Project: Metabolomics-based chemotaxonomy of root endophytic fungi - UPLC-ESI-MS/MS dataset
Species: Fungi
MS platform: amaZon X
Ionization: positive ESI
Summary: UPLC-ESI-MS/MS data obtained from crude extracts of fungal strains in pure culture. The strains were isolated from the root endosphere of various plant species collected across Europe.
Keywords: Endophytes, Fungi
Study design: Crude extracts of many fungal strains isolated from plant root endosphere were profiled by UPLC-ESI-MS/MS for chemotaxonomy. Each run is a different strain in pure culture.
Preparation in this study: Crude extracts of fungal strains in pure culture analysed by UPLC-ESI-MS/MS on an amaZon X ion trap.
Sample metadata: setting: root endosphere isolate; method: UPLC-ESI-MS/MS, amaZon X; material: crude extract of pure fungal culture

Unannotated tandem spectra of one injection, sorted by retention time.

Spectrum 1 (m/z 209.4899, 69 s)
strong (>30%): 191.0151 176.9666 163.0420
medium (5-30%): 123.0603 105.0919 132.0487 181.0011 135.0730 207.9592 149.0340 190.0379 132.9990 122.0065 166.8028

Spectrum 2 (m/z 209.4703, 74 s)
strong (>30%): 190.9778 163.0274
medium (5-30%): 177.0242 122.9965 135.0158 165.0846 189.0367 148.9599 131.0336 159.0020 181.1041 150.0587 137.1022 177.1875

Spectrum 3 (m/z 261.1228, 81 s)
strong (>30%): 136.0443 233.0878
medium (5-30%): 197.1523 231.1030 147.0129 155.0162
weak (<5%): 242.0691 107.0901 244.0665 115.1422 188.1012 120.1237 205.1347 214.9650

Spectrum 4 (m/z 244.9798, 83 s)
strong (>30%): 120.0832 186.1555 217.0045
medium (5-30%): 224.9786 215.0381 144.0687 197.0822 227.1610 199.1790 203.1294 199.9562 217.1275 163.1288 178.0173

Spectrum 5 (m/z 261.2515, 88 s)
strong (>30%): 136.0518 233.1054
medium (5-30%): 197.0732 146.9844 155.0599 231.1198 113.0823
weak (<5%): 215.9971 243.0506 137.0852 224.9641 119.0158 120.0599 217.1412

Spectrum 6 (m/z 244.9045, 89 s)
strong (>30%): 186.1667 217.0991 120.0910
medium (5-30%): 215.0937 227.0988 224.9600 187.1048 200.1567 185.0639 207.9822 125.0534 197.1374 198.0848 199.0401

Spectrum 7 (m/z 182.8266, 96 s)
strong (>30%): 139.0304
medium (5-30%): 137.0469 163.0396
weak (<5%): 140.0430 135.0508 141.8942 164.9278 111.1117 121.0490 119.0270 180.9619

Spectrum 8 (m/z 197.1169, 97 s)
strong (>30%): 169.1059 167.0535
medium (5-30%): 124.1513 177.1006 153.8031 139.1061 179.1045 172.9588 180.2083 160.0531 170.2072 135.0842 156.9266
weak (<5%): 150.9272

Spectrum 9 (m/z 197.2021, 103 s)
strong (>30%): 169.1086 179.0216
medium (5-30%): 167.9283 124.0481 176.8376 153.1112 178.0822
weak (<5%): 180.0160 176.9983

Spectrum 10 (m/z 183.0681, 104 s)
strong (>30%): 139.0518
medium (5-30%): 137.0356 142.0323 165.1502 162.9055
weak (<5%): 164.1096 148.9285 147.0532 106.9900 163.1812 123.1061 134.8339 166.9288 121.0695

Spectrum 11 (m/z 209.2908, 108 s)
strong (>30%): 190.9885 123.0569 163.0560
medium (5-30%): 137.0264 177.0465 133.0590 148.9880 159.0391 207.2106 167.0183 165.0309 105.0891 109.1384 181.0873

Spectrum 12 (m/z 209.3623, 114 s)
strong (>30%): 191.0367 123.0943
medium (5-30%): 163.0174 177.0336 135.0063 149.0560 105.0437 137.1650 165.0592 109.0716 189.0519 133.1081 167.0334 158.9886

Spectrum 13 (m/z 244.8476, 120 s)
strong (>30%): 186.2305 120.0732 217.0367
medium (5-30%): 215.1603 225.9872 199.0504 216.0807 227.1217 224.9525 144.1243 182.9804 227.8658 200.0417 131.0070

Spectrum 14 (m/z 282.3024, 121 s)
strong (>30%): 247.2351 265.1927
medium (5-30%): 263.1764 149.1167 135.1057 137.1186 191.1110 163.1870 151.0986 107.0529 111.1107 266.1516 264.0791 177.1500

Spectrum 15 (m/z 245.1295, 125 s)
strong (>30%): 186.1982 120.0639 217.0937
medium (5-30%): 215.0495 232.9923 227.0790 228.1083 144.1117 225.0210 216.0110 225.9735 173.0163 132.0529 199.0712

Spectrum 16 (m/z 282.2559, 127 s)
strong (>30%): 247.1942 265.2130
medium (5-30%): 149.1100 121.1187 263.1829 163.1475 177.0860 123.1425 157.1341 109.0914 245.1973 135.0663 191.1541 248.1725

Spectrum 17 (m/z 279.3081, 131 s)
strong (>30%): 264.0512 157.0424 171.0314
medium (5-30%): 254.9432 205.1050 170.0035 236.0216 261.1229 208.1041 265.0588 263.1318 135.0534 253.9913 195.0844

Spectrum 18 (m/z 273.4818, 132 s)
strong (>30%): 144.0378 256.1058
medium (5-30%): 143.0603 255.0894 228.0891 257.1234 145.0711 245.0924
weak (<5%): 161.0926 253.9166 159.0275 214.1036 254.2761 227.0476

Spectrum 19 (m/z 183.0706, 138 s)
strong (>30%): 141.9445 139.0201 170.9282 163.8173 136.9987 163.1160 153.1468 140.8611 165.1151
medium (5-30%): 154.9282 135.1166 155.1223 139.9271

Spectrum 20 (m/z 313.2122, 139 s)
strong (>30%): 239.1411 294.0082 294.9928 237.2161 145.0168 258.0975 257.1082 295.1710 133.0647 267.0283 251.9516 254.0509 146.8971 293.1416

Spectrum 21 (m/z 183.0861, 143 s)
strong (>30%): 138.9668 165.0082 180.9597 163.8951 141.8369 159.9700 123.1156 109.0841 139.9905 157.9576 160.9596
medium (5-30%): 127.0220 141.1147 125.0520

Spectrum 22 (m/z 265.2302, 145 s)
strong (>30%): 206.0616 114.0901 247.0896 205.1300 223.1170 113.1050
medium (5-30%): 131.0990 245.0261 229.1229 245.1919 230.0313 157.0199 135.0915 191.0949

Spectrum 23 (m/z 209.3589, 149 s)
strong (>30%): 191.0544
medium (5-30%): 163.0577 123.0560 165.0871 105.1051 134.9909 133.1022 177.0013 179.0905 149.1041 151.1043 132.0676 150.1398 167.0480

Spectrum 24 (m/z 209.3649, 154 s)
strong (>30%): 190.9931 163.0622 148.9918
medium (5-30%): 123.0435 165.0303 135.0617 104.9965 177.0060 133.0510 166.9947 137.1098 181.0229 106.1360 171.0218

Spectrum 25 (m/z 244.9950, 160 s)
strong (>30%): 120.1179 225.0538 186.1935 217.0488 215.0400
medium (5-30%): 197.0800 226.0397 187.2374 227.1553 201.0436 172.0619 240.7719 207.1156 228.9576

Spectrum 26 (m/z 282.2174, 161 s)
strong (>30%): 247.2103 265.2482
medium (5-30%): 263.1368 149.1136 163.1414 245.1736 177.1119 121.1110 191.0923 162.0623 125.0401 236.0406 248.2203 151.0641

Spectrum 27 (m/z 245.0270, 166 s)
strong (>30%): 120.1003 217.0604 186.2264 225.0262 215.0923 197.0861
medium (5-30%): 227.1122 201.1179 216.0326 102.9798 183.0638 130.9905 144.0090 137.9359

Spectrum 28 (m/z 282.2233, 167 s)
strong (>30%): 247.1526 265.2460
medium (5-30%): 163.1664 245.1892 177.1721 135.0768 149.1079 151.1526 263.1462 248.2851 191.1143 248.0917 198.1762 170.0691

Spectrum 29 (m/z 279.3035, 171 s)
strong (>30%): 264.0402 171.0714 157.0594
medium (5-30%): 252.0569 169.9801 136.0473 220.9980 260.1172 191.0237 261.0093 208.0882 216.0245 219.9837 271.8029

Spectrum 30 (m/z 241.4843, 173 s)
strong (>30%): 209.0749 168.9683 141.0681 155.0092 181.0565
medium (5-30%): 221.9981 165.0309 153.0745 183.0350 136.9919 103.0530 223.0651 231.1080 166.8398
